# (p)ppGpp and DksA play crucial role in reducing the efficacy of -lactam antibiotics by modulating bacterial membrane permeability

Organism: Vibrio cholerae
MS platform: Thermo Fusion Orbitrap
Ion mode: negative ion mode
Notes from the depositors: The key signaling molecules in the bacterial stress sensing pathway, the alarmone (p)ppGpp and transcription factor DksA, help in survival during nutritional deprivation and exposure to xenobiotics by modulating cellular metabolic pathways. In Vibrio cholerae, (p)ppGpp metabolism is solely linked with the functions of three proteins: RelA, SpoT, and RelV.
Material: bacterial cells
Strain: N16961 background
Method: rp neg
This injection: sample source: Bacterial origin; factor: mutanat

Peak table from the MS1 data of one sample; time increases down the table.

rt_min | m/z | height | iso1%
9.80 | 532.986 | 2.0e4 | -
9.80 | 553.029 | 1.9e4 | -
9.80 | 614.989 | 1.9e4 | -
9.80 | 627.008 | 1.9e4 | -
9.80 | 667.021 | 1.7e4 | -
9.80 | 625.029 | 1.7e4 | -
9.80 | 699.007 | 1.6e4 | -
9.80 | 649.030 | 1.6e4 | -
9.80 | 672.993 | 1.6e4 | -
9.80 | 471.025 | 1.5e4 | -
9.80 | 641.060 | 1.3e4 | -
9.80 | 709.012 | 1.2e4 | -
9.83 | 410.987 | 3.2e4 | -
9.83 | 663.026 | 2.6e4 | -
9.83 | 434.987 | 2.5e4 | -
9.83 | 509.004 | 2.4e4 | -
9.83 | 593.023 | 2.2e4 | -
9.83 | 603.008 | 2.1e4 | -
9.83 | 629.005 | 2.1e4 | -
9.83 | 500.979 | 2.0e4 | -
9.83 | 494.989 | 1.9e4 | -
9.83 | 593.005 | 1.9e4 | -
9.83 | 544.986 | 1.7e4 | -
9.83 | 693.017 | 1.7e4 | -
9.83 | 495.027 | 1.7e4 | -
9.83 | 573.017 | 1.6e4 | -
9.83 | 299.919 | 1.3e4 | -
9.86 | 507.007 | 2.9e4 | -
9.86 | 564.992 | 2.8e4 | -
9.86 | 531.008 | 2.8e4 | -
9.86 | 520.986 | 2.8e4 | -
9.86 | 533.022 | 2.7e4 | -
9.86 | 571.002 | 2.5e4 | -
9.86 | 513.018 | 2.4e4 | -
9.86 | 560.998 | 2.3e4 | -
9.86 | 563.015 | 2.3e4 | -
9.86 | 607.020 | 2.3e4 | -
9.86 | 719.014 | 2.2e4 | -
9.86 | 545.024 | 2.1e4 | -
9.86 | 617.024 | 2.1e4 | -
9.86 | 634.995 | 2.1e4 | -
9.86 | 639.027 | 2.0e4 | -
9.86 | 565.028 | 1.8e4 | -
9.86 | 577.047 | 1.8e4 | -
9.86 | 633.017 | 1.8e4 | -
9.86 | 581.043 | 1.7e4 | -
9.86 | 653.005 | 1.6e4 | -
9.86 | 496.985 | 1.5e4 | -
9.86 | 603.025 | 1.5e4 | -
9.89 | 596.998 | 2.8e4 | -
9.89 | 378.981 | 2.8e4 | -
9.89 | 552.992 | 2.7e4 | -
9.89 | 519.007 | 2.7e4 | -
9.89 | 512.998 | 2.7e4 | -
9.89 | 358.975 | 2.6e4 | -
9.89 | 667.002 | 2.5e4 | -
9.89 | 543.007 | 2.5e4 | -
9.89 | 472.984 | 2.4e4 | -
9.89 | 575.014 | 2.3e4 | -
9.89 | 557.005 | 2.2e4 | -
9.89 | 583.019 | 2.1e4 | -
9.89 | 589.010 | 1.9e4 | -
9.89 | 645.018 | 1.9e4 | -
9.89 | 591.008 | 1.8e4 | -
9.89 | 659.051 | 1.6e4 | -
9.89 | 621.016 | 1.6e4 | -
9.89 | 582.983 | 1.6e4 | -
9.89 | 627.027 | 1.6e4 | -
9.89 | 644.999 | 1.6e4 | -
9.89 | 623.014 | 1.5e4 | -
9.89 | 603.045 | 1.4e4 | -
9.89 | 578.988 | 1.4e4 | -
9.89 | 646.995 | 1.3e4 | -
9.89 | 585.035 | 1.3e4 | -
9.89 | 538.977 | 1.2e4 | -
9.92 | 551.013 | 3.1e4 | -
9.92 | 504.991 | 2.5e4 | -
9.92 | 576.992 | 2.0e4 | -
9.92 | 484.984 | 1.9e4 | -
9.92 | 704.998 | 1.7e4 | -
9.92 | 737.004 | 1.3e4 | -
9.95 | 569.004 | 3.0e4 | -
9.95 | 571.019 | 1.9e4 | -
9.95 | 516.993 | 1.8e4 | -
9.95 | 607.001 | 1.7e4 | -
9.95 | 570.983 | 1.5e4 | -
9.95 | 550.977 | 1.2e4 | -
9.98 | 492.992 | 2.4e4 | -
9.98 | 536.998 | 2.3e4 | -
9.98 | 524.998 | 2.2e4 | -
9.98 | 639.007 | 1.6e4 | -
9.98 | 566.988 | 1.6e4 | -
9.98 | 745.030 | 1.3e4 | -
9.98 | 731.014 | 1.3e4 | -
10.01 | 450.263 | 3.0e4 | -
10.01 | 548.999 | 2.5e4 | -
10.01 | 814.494 | 2.4e4 | -
10.01 | 625.011 | 2.1e4 | -
10.01 | 574.995 | 1.9e4 | -
10.04 | 657.018 | 1.6e4 | -
10.04 | 619.001 | 1.4e4 | -
10.04 | 546.982 | 1.2e4 | -
10.07 | 601.010 | 2.2e4 | -
10.07 | 581.005 | 2.1e4 | -
10.07 | 751.020 | 2.0e4 | -
10.07 | 586.994 | 2.0e4 | -
10.07 | 643.001 | 1.6e4 | -
10.07 | 881.478 | 1.5e4 | -
10.07 | 671.033 | 1.5e4 | -
10.07 | 689.023 | 1.4e4 | -
10.07 | 228.991 | 1.4e4 | -
10.07 | 542.989 | 1.4e4 | -
10.07 | 300.992 | 1.2e4 | -
10.10 | 799.486 | 2.6e4 | 39
10.10 | 855.462 | 2.3e4 | -
10.10 | 773.470 | 2.1e4 | -
10.10 | 918.471 | 2.0e4 | 50
10.10 | 598.995 | 1.7e4 | -
10.10 | 510.982 | 1.2e4 | -
10.10 | 554.989 | 1.2e4 | -
10.10 | 840.455 | 1.2e4 | -
10.10 | 677.023 | 1.2e4 | -
10.10 | 683.013 | 1.1e4 | -
10.10 | 870.527 | 1.0e4 | -
10.13 | 784.505 | 2.7e4 | -
10.13 | 522.982 | 1.5e4 | -
10.13 | 307.138 | 1.2e4 | -
10.13 | 769.011 | 1.2e4 | -
10.13 | 91.013 | 1.1e4 | -
10.13 | 721.029 | 1.1e4 | -
10.13 | 262.992 | 1.1e4 | -
10.13 | 272.997 | 1.0e4 | -
10.16 | 675.008 | 1.1e4 | -
10.16 | 665.022 | 1.0e4 | -
10.16 | 801.018 | 8.9e3 | -
10.19 | 772.467 | 2.7e4 | -
10.19 | 422.232 | 2.7e4 | -
10.19 | 636.991 | 1.1e4 | -
10.19 | 141.056 | 1.0e4 | -
10.22 | 777.504 | 3.2e4 | 40
10.22 | 707.014 | 1.0e4 | -
10.22 | 182.989 | 8.8e3 | -
10.22 | 340.984 | 8.7e3 | -
10.22 | 648.992 | 8.0e3 | -
10.25 | 656.997 | 1.0e4 | -
10.25 | 739.020 | 8.8e3 | -
10.25 | 774.464 | 7.2e3 | -
10.28 | 285.207 | 1.5e4 | -
10.28 | 131.035 | 8.4e3 | -
10.31 | 980.664 | 2.4e4 | -
10.34 | 307.159 | 2.5e4 | -
10.37 | 351.291 | 1.3e4 | -
10.37 | 269.212 | 1.2e4 | -
10.37 | 113.024 | 7.5e3 | -
10.37 | 145.087 | 4.5e3 | -
10.40 | 382.131 | 2.7e4 | -
10.40 | 501.115 | 8.1e3 | -
10.40 | 246.981 | 7.6e3 | -
10.42 | 433.128 | 3.3e4 | -
10.42 | 355.112 | 1.1e4 | -
10.45 | 92.008 | 6.3e3 | -
10.45 | 463.002 | 5.5e3 | -
10.45 | 88.004 | 5.3e3 | -
10.48 | 297.089 | 1.8e4 | -
10.48 | 321.153 | 1.3e4 | -
10.48 | 91.014 | 1.3e4 | -
10.48 | 90.993 | 1.2e4 | -
10.48 | 844.466 | 6.8e3 | -
10.48 | 579.008 | 6.3e3 | -
10.51 | 718.530 | 2.9e4 | -
10.51 | 676.493 | 2.2e4 | 49
10.51 | 735.482 | 2.1e4 | -
10.51 | 657.450 | 1.2e4 | -
10.51 | 218.989 | 1.0e4 | -
10.51 | 208.984 | 7.8e3 | -
10.51 | 253.011 | 7.4e3 | -
10.51 | 117.056 | 7.4e3 | -
10.51 | 563.033 | 6.7e3 | -
10.51 | 131.071 | 6.6e3 | -
10.51 | 692.998 | 6.4e3 | -
10.51 | 561.017 | 6.2e3 | -
10.51 | 533.042 | 5.7e3 | -
10.51 | 144.066 | 5.6e3 | -
10.51 | 615.045 | 5.6e3 | -
10.54 | 455.242 | 3.3e4 | -
10.54 | 313.238 | 2.3e4 | -
10.54 | 377.273 | 2.1e4 | -
10.54 | 785.515 | 1.2e4 | -
10.54 | 519.254 | 1.1e4 | -
10.54 | 289.008 | 9.9e3 | -
10.54 | 501.036 | 8.7e3 | -
10.54 | 387.115 | 6.9e3 | -
10.54 | 543.007 | 6.7e3 | -
10.54 | 468.992 | 6.5e3 | -
10.54 | 137.035 | 6.3e3 | -
10.54 | 164.927 | 6.0e3 | -
10.54 | 235.000 | 6.0e3 | -
10.54 | 329.004 | 5.1e3 | -
10.54 | 430.996 | 5.0e3 | -
10.54 | 613.029 | 4.9e3 | -
10.57 | 702.472 | 3.2e4 | 41
10.57 | 678.472 | 2.8e4 | 29
10.57 | 295.228 | 1.4e4 | -
10.57 | 619.435 | 1.2e4 | -
10.57 | 428.998 | 6.5e3 | -
10.57 | 856.465 | 6.3e3 | -
10.57 | 159.066 | 6.2e3 | -
10.57 | 397.011 | 5.7e3 | -
10.57 | 257.005 | 5.6e3 | -
10.57 | 777.446 | 5.4e3 | -
10.60 | 509.289 | 2.9e4 | 28
10.60 | 162.999 | 1.5e4 | -
10.60 | 824.468 | 1.4e4 | -
10.60 | 218.989 | 1.1e4 | -
10.60 | 389.210 | 1.1e4 | -
10.60 | 513.018 | 7.3e3 | -
10.60 | 416.999 | 6.4e3 | -
10.60 | 143.071 | 6.3e3 | -
10.60 | 658.454 | 6.2e3 | -
10.60 | 447.008 | 6.1e3 | -
10.60 | 415.021 | 6.1e3 | -
10.60 | 194.924 | 5.9e3 | -
10.60 | 409.011 | 5.3e3 | -
10.63 | 279.164 | 2.8e4 | -
10.63 | 497.024 | 6.3e3 | -
10.63 | 646.454 | 5.9e3 | -
10.66 | 470.198 | 1.0e4 | -
10.66 | 283.264 | 9.8e3 | -
10.66 | 271.228 | 6.7e3 | -
10.66 | 103.003 | 6.4e3 | -
10.66 | 463.022 | 6.1e3 | -
10.66 | 347.014 | 6.1e3 | -
10.66 | 335.169 | 5.3e3 | -
10.69 | 425.149 | 6.7e3 | -
10.69 | 248.922 | 5.9e3 | -
10.72 | 311.239 | 2.8e4 | 24
10.72 | 396.146 | 2.1e4 | -
10.72 | 311.229 | 1.5e4 | -
10.72 | 153.868 | 1.0e4 | -
10.72 | 441.127 | 1.0e4 | -
10.72 | 623.345 | 8.6e3 | -
10.72 | 515.131 | 7.3e3 | -
10.72 | 299.016 | 4.9e3 | -
10.75 | 183.012 | 2.2e4 | -
10.75 | 309.718 | 2.1e4 | -
10.75 | 312.630 | 1.9e4 | -
10.75 | 314.176 | 1.8e4 | -
10.75 | 645.327 | 1.7e4 | -
10.75 | 369.127 | 1.4e4 | -
10.75 | 77.917 | 1.3e4 | -
10.75 | 311.490 | 6.7e3 | -
10.75 | 431.558 | 6.2e3 | -
10.75 | 371.124 | 5.3e3 | -
10.78 | 309.713 | 2.3e4 | -
10.78 | 312.635 | 2.1e4 | -
10.78 | 218.988 | 9.6e3 | -
10.78 | 327.164 | 6.3e3 | -
10.81 | 311.105 | 2.3e4 | -
10.81 | 321.210 | 1.0e4 | -
10.81 | 974.654 | 9.1e3 | -
10.81 | 374.990 | 5.7e3 | -
10.81 | 730.503 | 4.8e3 | -
10.84 | 299.260 | 2.7e4 | -
10.84 | 674.476 | 1.7e4 | 45
10.84 | 998.654 | 1.6e4 | 59
10.84 | 759.519 | 6.4e3 | -
10.84 | 246.981 | 5.8e3 | -
10.84 | 545.005 | 5.5e3 | -
10.87 | 648.461 | 1.5e4 | 53
10.87 | 451.039 | 1.2e4 | -
10.87 | 271.001 | 1.2e4 | -
10.87 | 306.999 | 1.0e4 | -
10.87 | 407.221 | 8.7e3 | -
10.87 | 356.999 | 5.8e3 | -
10.87 | 597.018 | 5.5e3 | -
10.90 | 749.473 | 1.4e4 | -
10.90 | 689.441 | 1.2e4 | 37
10.90 | 268.986 | 1.2e4 | -
10.90 | 418.996 | 1.0e4 | -
10.90 | 605.004 | 8.1e3 | -
10.90 | 613.012 | 6.1e3 | -
10.90 | 242.986 | 5.9e3 | -
10.90 | 487.001 | 5.8e3 | -
10.90 | 687.007 | 5.7e3 | -
10.90 | 497.024 | 5.5e3 | -
10.90 | 411.007 | 5.2e3 | -
10.90 | 581.527 | 5.2e3 | -
10.90 | 563.033 | 4.9e3 | -
10.90 | 583.002 | 4.9e3 | -
10.90 | 529.030 | 4.7e3 | -
10.90 | 90.028 | 4.7e3 | -
10.90 | 508.985 | 4.3e3 | -
10.93 | 798.452 | 9.1e3 | -
10.93 | 751.488 | 8.5e3 | -
10.93 | 389.005 | 8.3e3 | -
10.93 | 598.517 | 8.2e3 | -
10.93 | 744.436 | 6.8e3 | -
10.93 | 561.017 | 6.7e3 | -
10.93 | 704.488 | 6.0e3 | -
10.93 | 579.027 | 5.9e3 | -
10.93 | 392.997 | 5.6e3 | -
10.93 | 463.002 | 5.5e3 | -
10.93 | 220.984 | 5.4e3 | -
10.93 | 497.005 | 5.2e3 | -
10.93 | 545.024 | 5.2e3 | -
10.93 | 413.005 | 5.1e3 | -
10.93 | 514.995 | 4.6e3 | -
10.93 | 393.017 | 4.6e3 | -
10.96 | 257.212 | 9.7e3 | -
10.96 | 471.008 | 6.8e3 | -
10.96 | 250.145 | 4.9e3 | -
10.96 | 615.008 | 4.8e3 | -
10.99 | 700.492 | 1.2e4 | 42
10.99 | 725.472 | 8.7e3 | -
10.99 | 90.994 | 8.4e3 | -
10.99 | 204.993 | 8.4e3 | -
10.99 | 543.008 | 6.6e3 | -
10.99 | 439.001 | 5.8e3 | -
10.99 | 394.995 | 5.7e3 | -
10.99 | 516.993 | 5.5e3 | -
10.99 | 138.020 | 5.0e3 | -
11.02 | 321.221 | 2.4e4 | -
11.02 | 361.167 | 1.7e4 | -
11.02 | 399.026 | 5.5e3 | -
11.02 | 161.045 | 4.6e3 | -
11.05 | 325.110 | 2.1e4 | -
11.05 | 529.306 | 1.5e4 | -
11.05 | 323.635 | 1.3e4 | -
11.05 | 141.017 | 6.6e3 | -
11.05 | 195.005 | 5.3e3 | -
11.05 | 236.979 | 4.6e3 | -
11.08 | 325.246 | 9.1e3 | -
11.10 | 323.629 | 1.6e4 | -
11.10 | 326.746 | 1.3e4 | -
11.10 | 988.669 | 1.2e4 | 65
11.10 | 986.653 | 9.9e3 | -
11.10 | 573.332 | 8.1e3 | -
11.10 | 81.421 | 7.4e3 | -
11.10 | 295.137 | 5.2e3 | -
11.10 | 410.236 | 4.9e3 | -
11.13 | 461.159 | 2.6e4 | 24
11.13 | 325.115 | 2.2e4 | -
11.13 | 410.162 | 1.3e4 | -
11.13 | 383.143 | 1.1e4 | -
11.13 | 136.892 | 1.0e4 | -
11.13 | 439.165 | 6.9e3 | -
11.13 | 324.841 | 6.7e3 | -
11.13 | 366.984 | 4.6e3 | -
11.16 | 325.239 | 2.0e4 | -
11.16 | 325.120 | 1.0e4 | -
11.16 | 455.142 | 9.5e3 | -
11.16 | 153.868 | 7.3e3 | -
11.16 | 146.987 | 6.1e3 | -
11.16 | 117.925 | 6.0e3 | -
11.19 | 343.000 | 7.0e3 | -
11.19 | 786.463 | 6.6e3 | -
11.19 | 205.029 | 5.7e3 | -
11.22 | 369.220 | 1.7e4 | -
11.22 | 728.524 | 1.4e4 | 50
11.22 | 218.989 | 1.2e4 | -
11.22 | 445.011 | 8.8e3 | -
11.22 | 127.015 | 7.6e3 | -
11.22 | 204.989 | 6.0e3 | -
11.22 | 255.006 | 5.6e3 | -
11.22 | 341.179 | 5.2e3 | -
11.25 | 643.434 | 1.7e4 | -
11.25 | 733.503 | 1.2e4 | -
11.25 | 465.018 | 8.6e3 | -
11.25 | 447.008 | 8.2e3 | -
11.25 | 819.514 | 8.1e3 | -
11.25 | 246.981 | 7.6e3 | -
11.25 | 331.002 | 7.6e3 | -
11.25 | 531.026 | 6.3e3 | -
11.25 | 428.998 | 5.2e3 | -
11.28 | 758.496 | 2.9e4 | 40
11.28 | 659.466 | 2.1e4 | -
11.28 | 435.211 | 1.7e4 | -
11.28 | 387.026 | 1.6e4 | -
11.28 | 355.000 | 1.2e4 | -
11.28 | 810.527 | 1.1e4 | -
11.28 | 417.017 | 1.1e4 | -
11.28 | 572.998 | 8.2e3 | -
11.28 | 238.995 | 8.0e3 | -
11.28 | 595.022 | 7.9e3 | -
11.28 | 449.023 | 7.6e3 | -
11.28 | 683.033 | 7.5e3 | -
11.28 | 375.006 | 7.4e3 | -
11.28 | 744.436 | 7.3e3 | -
11.28 | 301.012 | 7.1e3 | -
11.28 | 287.012 | 6.9e3 | -
11.28 | 481.029 | 6.7e3 | -
11.28 | 348.993 | 6.6e3 | -
11.28 | 579.008 | 6.5e3 | -
11.28 | 483.045 | 6.3e3 | -
11.28 | 431.015 | 6.0e3 | -
11.28 | 377.004 | 5.2e3 | -
11.28 | 512.998 | 4.9e3 | -
11.31 | 777.596 | 2.3e4 | -
11.31 | 673.483 | 1.2e4 | -
11.31 | 726.433 | 1.1e4 | -
